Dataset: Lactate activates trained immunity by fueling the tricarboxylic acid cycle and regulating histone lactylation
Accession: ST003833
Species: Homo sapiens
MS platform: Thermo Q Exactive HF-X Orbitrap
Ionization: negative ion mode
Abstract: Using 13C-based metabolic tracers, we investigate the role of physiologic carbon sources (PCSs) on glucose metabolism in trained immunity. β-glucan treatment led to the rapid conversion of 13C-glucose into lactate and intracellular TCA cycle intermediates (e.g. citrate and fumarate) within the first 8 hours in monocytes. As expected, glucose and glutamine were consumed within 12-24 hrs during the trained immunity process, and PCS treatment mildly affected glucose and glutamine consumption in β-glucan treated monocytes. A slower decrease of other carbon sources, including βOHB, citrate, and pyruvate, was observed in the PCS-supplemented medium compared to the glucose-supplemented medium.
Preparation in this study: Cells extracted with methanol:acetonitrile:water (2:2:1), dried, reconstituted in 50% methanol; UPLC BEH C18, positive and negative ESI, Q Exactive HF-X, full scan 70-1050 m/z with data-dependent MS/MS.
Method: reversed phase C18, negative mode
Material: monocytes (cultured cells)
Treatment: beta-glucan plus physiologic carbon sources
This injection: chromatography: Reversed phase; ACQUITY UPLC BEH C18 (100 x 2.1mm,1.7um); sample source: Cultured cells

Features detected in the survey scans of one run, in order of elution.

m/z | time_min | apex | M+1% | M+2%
261.041 | 3.08 | 9.2e3 | - | -
401.029 | 3.08 | 7.7e3 | - | -
122.025 | 3.09 | 7.2e4 | - | -
349.014 | 3.09 | 3.7e4 | 13 | -
333.041 | 3.09 | 2.2e4 | - | -
264.055 | 3.09 | 1.4e4 | - | -
328.956 | 3.09 | 1.1e4 | - | -
392.151 | 3.09 | 8.4e3 | - | -
338.985 | 3.09 | 7.3e3 | - | -
507.098 | 3.10 | 1.2e4 | 30 | -
204.080 | 3.10 | 1.1e4 | - | -
422.169 | 3.10 | 9.7e3 | - | -
274.120 | 3.10 | 7.4e3 | - | -
497.069 | 3.10 | 7.3e3 | - | -
271.070 | 3.10 | 4.4e4 | 14 | -
116.051 | 3.10 | 1.9e4 | - | -
429.155 | 3.10 | 1.3e4 | - | -
235.109 | 3.10 | 8.4e3 | - | -
335.093 | 3.10 | 7.6e3 | - | -
262.076 | 3.11 | 2.2e4 | 17 | -
317.064 | 3.11 | 1.1e4 | - | -
213.999 | 3.12 | 6.0e4 | 11 | -
167.057 | 3.12 | 1.6e4 | - | -
296.980 | 3.12 | 8.2e3 | - | -
209.105 | 3.12 | 7.8e3 | - | -
161.046 | 3.13 | 4.2e4 | - | -
271.076 | 3.13 | 4.0e4 | - | -
122.025 | 3.14 | 7.1e4 | - | -
246.045 | 3.14 | 1.9e4 | - | -
572.117 | 3.14 | 8.2e3 | - | -
311.108 | 3.14 | 1.2e4 | - | -
131.072 | 3.15 | 8.5e3 | - | -
291.066 | 3.15 | 7.9e3 | - | -
167.022 | 3.17 | 2.3e4 | - | -
145.051 | 3.17 | 1.9e4 | - | -
188.036 | 3.17 | 8.7e3 | - | -
222.045 | 3.17 | 8.0e3 | - | -
281.090 | 3.17 | 2.0e4 | - | -
216.034 | 3.17 | 1.7e4 | - | -
208.065 | 3.17 | 1.7e4 | - | -
294.102 | 3.17 | 1.2e4 | - | -
248.060 | 3.17 | 7.5e3 | - | -
135.032 | 3.20 | 1.8e4 | - | -
227.014 | 3.20 | 1.2e4 | - | -
206.921 | 3.20 | 7.3e3 | - | -
145.051 | 3.21 | 2.0e4 | - | -
274.076 | 3.21 | 1.5e4 | - | -
247.029 | 3.21 | 1.1e4 | - | -
374.088 | 3.21 | 9.2e3 | - | -
320.887 | 3.21 | 1.3e4 | - | -
244.029 | 3.21 | 1.3e4 | - | -
122.025 | 3.22 | 6.5e4 | - | -
235.022 | 3.23 | 2.4e4 | - | -
204.067 | 3.24 | 5.4e4 | 16 | -
240.871 | 3.25 | 1.2e5 | - | -
234.873 | 3.25 | 7.7e4 | - | -
292.120 | 3.25 | 4.4e4 | - | -
145.051 | 3.25 | 2.0e4 | - | -
110.976 | 3.26 | 3.9e4 | - | -
243.135 | 3.26 | 3.2e4 | 13 | -
222.081 | 3.26 | 1.2e4 | - | -
230.882 | 3.26 | 1.1e4 | - | -
272.883 | 3.26 | 7.5e3 | - | -
112.052 | 3.27 | 1.4e5 | - | -
292.087 | 3.27 | 1.4e4 | - | -
261.125 | 3.27 | 7.7e3 | - | -
310.116 | 3.27 | 1.0e4 | - | -
393.215 | 3.27 | 8.5e3 | - | -
122.025 | 3.29 | 7.2e4 | - | -
253.029 | 3.29 | 1.6e4 | - | -
293.123 | 3.29 | 7.5e3 | - | -
135.032 | 3.29 | 2.0e4 | - | -
273.092 | 3.29 | 1.5e4 | - | -
232.029 | 3.29 | 1.2e4 | - | -
411.128 | 3.30 | 1.2e4 | - | -
307.124 | 3.31 | 8.9e3 | - | -
582.193 | 3.31 | 2.5e4 | 25 | -
94.981 | 3.32 | 5.9e4 | - | -
140.987 | 3.32 | 3.1e4 | - | -
135.032 | 3.32 | 1.8e4 | - | -
190.052 | 3.32 | 1.2e4 | - | -
230.050 | 3.33 | 1.3e4 | - | -
151.062 | 3.33 | 7.6e3 | - | -
301.042 | 3.33 | 7.4e3 | - | -
263.068 | 3.33 | 3.1e4 | 20 | -
299.045 | 3.33 | 2.0e4 | - | -
365.140 | 3.33 | 1.2e4 | - | -
274.039 | 3.33 | 1.0e4 | - | -
326.064 | 3.33 | 9.0e3 | - | -
186.114 | 3.34 | 6.5e4 | 8 | -
220.098 | 3.34 | 1.1e4 | - | -
310.087 | 3.34 | 7.9e3 | - | -
229.156 | 3.35 | 4.4e4 | 12 | -
203.003 | 3.36 | 8.2e3 | - | -
595.144 | 3.37 | 9.6e3 | - | -
218.050 | 3.38 | 2.4e4 | - | -
194.906 | 3.38 | 7.7e3 | - | -
280.087 | 3.38 | 7.5e3 | - | -
74.025 | 3.38 | 2.0e4 | - | -
196.895 | 3.38 | 7.6e3 | - | -
135.032 | 3.39 | 2.1e4 | - | -
212.093 | 3.39 | 1.4e4 | - | -
260.054 | 3.39 | 1.3e4 | - | -
263.104 | 3.40 | 5.4e4 | 12 | -
220.854 | 3.40 | 9.9e3 | - | -
145.062 | 3.41 | 1.4e4 | - | -
196.011 | 3.42 | 2.4e4 | - | -
369.135 | 3.42 | 1.0e4 | - | -
146.962 | 3.43 | 4.4e4 | - | -
172.099 | 3.43 | 3.8e4 | 11 | -
134.048 | 3.43 | 3.8e4 | - | -
189.043 | 3.43 | 3.6e4 | - | -
190.035 | 3.43 | 2.4e4 | - | -
145.051 | 3.43 | 1.9e4 | - | -
290.071 | 3.43 | 1.1e4 | - | -
96.970 | 3.43 | 3.6e4 | - | -
546.261 | 3.43 | 1.2e4 | 32 | -
208.062 | 3.43 | 1.1e4 | - | -
278.071 | 3.43 | 9.6e3 | - | -
292.087 | 3.43 | 8.7e3 | - | -
122.025 | 3.44 | 7.0e4 | - | -
123.082 | 3.44 | 1.3e4 | - | -
273.056 | 3.44 | 1.1e4 | - | -
220.029 | 3.45 | 8.9e3 | - | -
355.025 | 3.46 | 7.6e3 | - | -
274.076 | 3.47 | 7.9e3 | - | -
197.082 | 3.47 | 7.6e3 | - | -
246.045 | 3.48 | 1.2e4 | - | -
331.131 | 3.49 | 9.4e3 | - | -
265.095 | 3.50 | 5.1e4 | 13 | -
283.083 | 3.50 | 2.7e4 | 14 | -
112.052 | 3.50 | 1.4e5 | - | -
180.900 | 3.50 | 1.4e4 | - | -
164.928 | 3.50 | 7.5e3 | - | -
226.120 | 3.51 | 3.0e4 | 10 | -
212.003 | 3.51 | 2.2e4 | - | -
145.051 | 3.51 | 2.1e4 | - | -
332.118 | 3.51 | 7.5e3 | - | -
122.025 | 3.52 | 7.1e4 | - | -
190.898 | 3.52 | 2.6e4 | - | -
192.895 | 3.52 | 1.7e4 | - | -
101.025 | 3.53 | 5.1e4 | 7 | -
163.041 | 3.53 | 1.3e4 | - | -
274.924 | 3.54 | 8.0e4 | 4 | 48
272.926 | 3.54 | 5.7e4 | 7 | -
153.031 | 3.54 | 1.3e4 | - | -
238.947 | 3.54 | 1.2e4 | - | -
301.943 | 3.54 | 1.2e4 | - | -
342.921 | 3.54 | 1.1e4 | - | -
299.946 | 3.54 | 9.7e3 | - | -
340.924 | 3.54 | 9.3e3 | - | -
230.050 | 3.54 | 9.0e3 | - | -
126.905 | 3.55 | 1.3e5 | - | -
116.072 | 3.55 | 5.3e4 | - | -
300.193 | 3.55 | 1.4e4 | - | -
236.950 | 3.55 | 1.3e4 | - | -
122.025 | 3.56 | 6.9e4 | - | -
101.025 | 3.56 | 4.7e4 | 7 | -
266.071 | 3.56 | 8.2e3 | - | -
294.066 | 3.56 | 7.4e3 | - | -
134.048 | 3.57 | 7.0e4 | 6 | -
294.085 | 3.57 | 4.8e4 | 12 | -
248.079 | 3.57 | 3.6e4 | 11 | -
153.020 | 3.57 | 2.5e4 | - | -
284.056 | 3.57 | 2.1e4 | - | -
302.918 | 3.57 | 8.3e3 | - | -
260.060 | 3.57 | 9.9e3 | - | -
300.921 | 3.57 | 7.7e3 | - | -
242.050 | 3.58 | 1.9e4 | 22 | -
248.060 | 3.58 | 1.2e4 | - | -
304.915 | 3.58 | 8.5e3 | - | -
348.113 | 3.59 | 2.4e4 | - | -
160.041 | 3.59 | 1.2e4 | - | -
111.020 | 3.60 | 5.7e4 | - | -
244.065 | 3.60 | 3.4e4 | 13 | -
145.051 | 3.60 | 1.8e4 | - | -
189.859 | 3.60 | 1.7e4 | - | -
129.976 | 3.60 | 1.2e4 | - | -
346.097 | 3.60 | 7.7e3 | - | -
164.837 | 3.60 | 2.4e4 | - | -
187.862 | 3.60 | 2.4e4 | - | -
218.050 | 3.60 | 1.3e4 | - | -
229.156 | 3.61 | 9.6e4 | 13 | -
280.086 | 3.61 | 9.8e3 | - | -
122.025 | 3.62 | 7.3e4 | - | -
227.141 | 3.62 | 3.1e4 | - | -
191.995 | 3.62 | 1.2e4 | - | -
136.910 | 3.62 | 1.0e4 | - | -
273.157 | 3.62 | 9.2e3 | - | -
288.092 | 3.62 | 8.9e3 | - | -
104.954 | 3.62 | 8.6e3 | - | -
288.937 | 3.62 | 8.5e3 | - | -
208.985 | 3.63 | 8.0e3 | - | -
102.957 | 3.64 | 1.9e4 | - | -
146.966 | 3.64 | 1.1e4 | - | -
196.995 | 3.64 | 8.9e3 | - | -
170.871 | 3.64 | 8.8e3 | - | -
151.062 | 3.64 | 7.6e3 | - | -
201.114 | 3.65 | 2.1e4 | - | -
160.843 | 3.66 | 7.8e4 | - | -
162.840 | 3.66 | 7.6e4 | - | -
240.911 | 3.66 | 5.4e4 | - | -
194.094 | 3.66 | 3.1e4 | 12 | -
410.115 | 3.66 | 7.6e3 | - | -
239.872 | 3.67 | 3.9e4 | - | -
183.005 | 3.67 | 2.7e4 | - | -
356.082 | 3.67 | 8.0e3 | - | -
184.098 | 3.68 | 1.9e5 | 9 | -
242.908 | 3.68 | 2.5e4 | - | -
87.020 | 3.68 | 1.9e4 | - | -
244.906 | 3.68 | 1.1e4 | - | -
269.927 | 3.68 | 9.2e3 | - | -
122.025 | 3.69 | 7.3e4 | - | -
234.916 | 3.69 | 4.1e4 | - | -
232.918 | 3.69 | 3.5e4 | - | -
140.109 | 3.69 | 2.1e4 | - | -
274.040 | 3.69 | 1.6e4 | - | -
236.913 | 3.69 | 1.1e4 | - | -
322.061 | 3.69 | 7.7e3 | - | -
217.996 | 3.70 | 2.3e4 | - | -
267.930 | 3.70 | 1.2e4 | - | -
245.061 | 3.70 | 7.9e3 | - | -
309.059 | 3.70 | 7.8e3 | - | -
290.035 | 3.71 | 1.9e5 | 13 | 4
96.970 | 3.71 | 3.5e4 | - | -
159.103 | 3.71 | 1.8e4 | - | -
155.002 | 3.71 | 8.0e3 | - | -
135.032 | 3.71 | 2.1e4 | - | -
331.134 | 3.71 | 1.6e4 | - | -
231.078 | 3.71 | 7.3e3 | - | -
220.065 | 3.73 | 1.4e4 | - | -
343.996 | 3.73 | 9.2e3 | - | -
806.137 | 3.74 | 5.8e4 | 34 | 12
87.130 | 3.74 | 3.9e4 | - | -
144.046 | 3.74 | 3.6e4 | - | -
169.088 | 3.74 | 2.5e4 | - | -
811.115 | 3.74 | 2.0e4 | 68 | -
230.050 | 3.74 | 1.4e4 | - | -
884.081 | 3.74 | 1.3e4 | 34 | 30
822.108 | 3.74 | 1.3e4 | 44 | -
803.129 | 3.74 | 1.3e4 | 55 | -
196.040 | 3.74 | 9.7e3 | - | -
323.089 | 3.74 | 1.8e5 | 14 | -
112.052 | 3.74 | 1.5e5 | - | -
218.050 | 3.74 | 8.0e4 | 9 | -
161.046 | 3.74 | 4.3e4 | - | -
191.020 | 3.74 | 3.8e4 | - | -
246.045 | 3.74 | 3.4e4 | - | -
96.960 | 3.74 | 3.0e4 | - | -
182.094 | 3.74 | 2.4e4 | - | -
145.051 | 3.74 | 2.0e4 | - | -
437.088 | 3.74 | 1.4e4 | - | -
868.109 | 3.74 | 1.3e4 | - | -
838.077 | 3.74 | 9.6e3 | 49 | -
105.020 | 3.75 | 1.4e4 | - | -
330.920 | 3.75 | 1.4e4 | - | -
296.118 | 3.75 | 1.2e4 | - | -
252.055 | 3.75 | 1.2e4 | - | -
145.088 | 3.75 | 1.2e4 | - | -
188.039 | 3.75 | 9.6e3 | - | -
256.050 | 3.75 | 9.0e3 | - | -
193.051 | 3.75 | 8.3e3 | - | -
316.087 | 3.76 | 1.3e4 | - | -
306.030 | 3.77 | 9.8e3 | - | -
253.109 | 3.77 | 2.3e4 | 15 | -
209.119 | 3.77 | 2.3e4 | 17 | -
135.032 | 3.77 | 2.2e4 | - | -
232.029 | 3.77 | 1.3e4 | - | -
249.100 | 3.77 | 1.0e4 | - | -
206.083 | 3.78 | 6.6e4 | 13 | -
216.034 | 3.78 | 5.7e4 | 9 | -
203.003 | 3.78 | 2.0e4 | - | -
225.023 | 3.80 | 1.3e4 | - | -
239.998 | 3.80 | 1.3e4 | - | -
241.109 | 3.80 | 1.1e4 | - | -
102.957 | 3.81 | 2.4e4 | - | -
151.062 | 3.81 | 7.5e3 | - | -
146.939 | 3.82 | 1.3e5 | - | -
187.117 | 3.82 | 1.1e5 | 10 | -
108.046 | 3.82 | 8.8e3 | - | -
143.127 | 3.82 | 8.3e3 | - | -
145.051 | 3.83 | 1.7e4 | - | -
225.114 | 3.83 | 1.2e4 | - | -
140.109 | 3.83 | 3.3e4 | 14 | -
118.967 | 3.83 | 8.7e3 | - | -
122.098 | 3.84 | 1.3e4 | - | -
243.124 | 3.88 | 1.6e4 | - | -
194.083 | 3.88 | 8.2e3 | - | -
255.124 | 3.88 | 7.4e3 | - | -
260.060 | 3.89 | 3.8e4 | 11 | -
288.092 | 3.89 | 1.1e4 | - | -
190.992 | 3.89 | 8.3e3 | - | -
140.987 | 3.90 | 2.1e4 | - | -
294.102 | 3.90 | 9.7e3 | - | -
317.082 | 3.91 | 1.3e4 | - | -
295.040 | 3.92 | 1.7e4 | - | -
201.114 | 3.93 | 2.7e4 | - | -
230.883 | 3.94 | 1.1e4 | - | -
226.120 | 3.95 | 1.1e4 | - | -
274.076 | 3.96 | 9.8e3 | - | -
287.071 | 3.96 | 8.1e3 | - | -
158.979 | 3.97 | 8.0e4 | - | -
88.041 | 3.97 | 5.6e4 | - | -
308.150 | 3.97 | 4.0e4 | 8 | 27
318.179 | 3.97 | 2.8e4 | 16 | -
335.169 | 3.97 | 2.2e4 | - | -
145.051 | 3.97 | 1.9e4 | 11 | -
147.030 | 3.97 | 1.1e4 | - | -
99.009 | 3.97 | 8.5e3 | - | -
330.103 | 3.98 | 8.9e3 | - | -
112.052 | 4.00 | 1.7e5 | - | -
134.048 | 4.00 | 3.6e4 | - | -
216.078 | 4.00 | 9.1e3 | - | -
455.098 | 4.01 | 1.8e5 | 18 | 3
262.039 | 4.01 | 2.4e4 | - | -
523.085 | 4.01 | 1.1e4 | - | -
260.060 | 4.01 | 8.5e3 | - | -
313.100 | 4.01 | 7.5e3 | - | -
140.987 | 4.02 | 2.2e4 | - | -
276.092 | 4.02 | 1.3e4 | - | -
196.895 | 4.02 | 7.6e3 | - | -
257.094 | 4.03 | 1.8e4 | - | -
181.088 | 4.03 | 1.3e4 | - | -
213.964 | 4.04 | 1.2e4 | - | -
330.204 | 4.04 | 1.0e4 | - | -
175.098 | 4.05 | 2.2e4 | - | -
145.051 | 4.05 | 1.5e4 | - | -
294.056 | 4.05 | 1.5e4 | - | -
230.869 | 4.06 | 1.1e5 | - | -
172.098 | 4.06 | 2.2e4 | - | -
232.866 | 4.06 | 1.0e4 | - | -
437.088 | 4.06 | 7.8e3 | - | -
145.088 | 4.08 | 1.1e5 | 11 | -
135.032 | 4.08 | 1.2e4 | - | -
258.044 | 4.08 | 1.1e4 | - | -
432.064 | 4.08 | 1.1e4 | - | -
302.107 | 4.08 | 8.6e3 | - | -
259.022 | 4.08 | 8.6e3 | - | -
122.025 | 4.09 | 7.0e4 | - | -
232.065 | 4.09 | 3.0e4 | 13 | -
118.067 | 4.09 | 2.9e4 | - | -
215.529 | 4.09 | 1.7e4 | - | -
227.113 | 4.09 | 1.5e4 | - | -
174.093 | 4.09 | 1.0e4 | - | -
145.051 | 4.10 | 1.5e4 | - | -
275.104 | 4.10 | 1.1e4 | - | -
99.009 | 4.10 | 9.5e3 | - | -
112.986 | 4.10 | 1.9e5 | - | -
182.046 | 4.11 | 3.0e4 | - | -
309.113 | 4.11 | 1.9e4 | - | -
167.057 | 4.11 | 1.7e4 | - | -
259.113 | 4.11 | 7.5e3 | - | -
278.107 | 4.12 | 1.2e4 | - | -
304.123 | 4.14 | 1.8e4 | - | -
448.177 | 4.14 | 7.4e3 | - | -
236.093 | 4.15 | 1.8e5 | 10 | -
107.051 | 4.15 | 1.9e4 | - | -
145.051 | 4.15 | 1.8e4 | - | -
188.007 | 4.15 | 1.4e4 | - | -
271.985 | 4.15 | 1.4e4 | - | -
244.065 | 4.16 | 6.0e4 | 15 | -
122.025 | 4.17 | 7.7e4 | - | -
88.041 | 4.17 | 5.0e4 | - | -
260.104 | 4.17 | 1.0e4 | - | -
144.965 | 4.18 | 9.4e3 | - | -
263.141 | 4.19 | 6.9e4 | 14 | -
243.172 | 4.19 | 3.6e4 | 14 | -
99.009 | 4.19 | 1.1e4 | - | -
102.949 | 4.20 | 3.4e4 | - | -
96.970 | 4.20 | 3.4e4 | - | -
135.032 | 4.21 | 1.3e4 | - | -
146.025 | 4.21 | 9.8e3 | - | -
172.099 | 4.21 | 4.0e4 | 11 | -
172.041 | 4.22 | 3.0e4 | 11 | -
253.018 | 4.22 | 2.3e4 | - | -
105.020 | 4.22 | 1.5e4 | - | -
243.045 | 4.23 | 3.9e4 | - | -
132.982 | 4.25 | 7.5e3 | - | -
179.108 | 4.25 | 7.4e3 | - | -
212.980 | 4.27 | 1.4e5 | 4 | -
102.957 | 4.27 | 4.1e4 | - | -
332.118 | 4.27 | 8.8e3 | - | -
222.851 | 4.27 | 8.2e3 | - | -
145.051 | 4.28 | 1.9e4 | - | -
229.128 | 4.28 | 1.4e4 | - | -
244.065 | 4.29 | 3.1e4 | 10 | -
149.061 | 4.29 | 9.6e3 | - | -
226.109 | 4.30 | 4.2e4 | 11 | -
206.083 | 4.30 | 1.9e4 | - | -
232.065 | 4.30 | 1.7e4 | - | -
296.060 | 4.30 | 1.0e4 | - | -
236.060 | 4.31 | 1.1e4 | - | -
111.020 | 4.32 | 6.1e4 | 6 | -
178.051 | 4.32 | 3.8e4 | - | -
134.062 | 4.32 | 2.6e4 | - | -
243.045 | 4.33 | 3.2e4 | 14 | -
145.051 | 4.33 | 1.7e4 | - | -
99.009 | 4.33 | 9.6e3 | - | -
255.124 | 4.33 | 8.0e3 | - | -
324.127 | 4.33 | 7.5e3 | - | -
